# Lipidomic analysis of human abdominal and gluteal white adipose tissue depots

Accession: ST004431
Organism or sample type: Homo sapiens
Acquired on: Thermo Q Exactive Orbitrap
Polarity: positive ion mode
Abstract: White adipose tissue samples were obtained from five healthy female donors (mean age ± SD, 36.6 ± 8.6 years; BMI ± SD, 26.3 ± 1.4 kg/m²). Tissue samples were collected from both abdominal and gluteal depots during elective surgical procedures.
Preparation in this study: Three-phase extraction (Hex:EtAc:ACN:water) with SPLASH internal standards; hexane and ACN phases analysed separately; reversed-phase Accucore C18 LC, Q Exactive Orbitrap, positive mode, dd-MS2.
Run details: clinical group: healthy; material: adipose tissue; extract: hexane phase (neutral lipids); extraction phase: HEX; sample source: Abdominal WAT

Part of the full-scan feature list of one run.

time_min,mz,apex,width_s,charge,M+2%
23.56,631.5666,9.5e5,21,1,-
23.56,995.7830,8.7e5,18,-,-
23.56,1004.9161,5.1e5,18,1,-
23.56,834.7556,2.1e5,32,-,-
23.56,819.7262,2.0e5,29,-,-
23.56,301.1411,1.9e5,24,-,-
23.56,429.3736,1.5e5,16,-,-
23.60,1073.7906,9.0e5,18,1,-
23.60,1022.7910,6.8e5,18,1,-
23.60,847.7595,6.6e5,209,-,-
23.60,772.2765,2.0e5,26,-,-
23.60,1133.7521,2.0e5,13,-,-
23.60,862.7506,1.9e5,16,-,-
23.60,764.6416,1.8e5,26,-,-
23.60,611.1845,1.7e5,11,-,-
23.60,860.7745,1.6e5,13,-,-
23.60,577.5565,1.6e5,26,-,-
23.64,933.9464,1.2e6,21,-,-
23.64,796.7395,1.1e6,55,-,-
23.64,1156.0303,1.0e6,40,-,-
23.64,496.4217,3.9e5,597,-,-
23.64,766.6920,2.9e5,39,-,-
23.64,1131.7564,2.6e5,16,-,-
23.64,1160.9865,2.6e5,37,-,-
23.64,902.8558,2.4e5,21,1,-
23.64,1063.7731,2.1e5,18,-,-
23.64,998.7765,2.1e5,16,-,-
23.64,699.2566,1.9e5,37,-,-
23.64,536.1666,1.7e5,34,-,-
23.64,273.1851,1.4e5,32,-,-
23.64,861.7666,1.3e5,13,-,-
23.69,824.8074,1.5e6,13,1,-
23.69,603.5351,1.5e6,16,1,-
23.69,893.7956,1.4e6,13,1,-
23.69,1129.0120,8.9e5,58,1,-
23.69,975.9119,8.1e5,21,-,-
23.69,977.8513,6.8e5,13,-,-
23.69,1181.0442,5.3e5,40,1,42
23.69,544.4582,4.7e5,575,-,-
23.69,838.7854,4.1e5,96,1,-
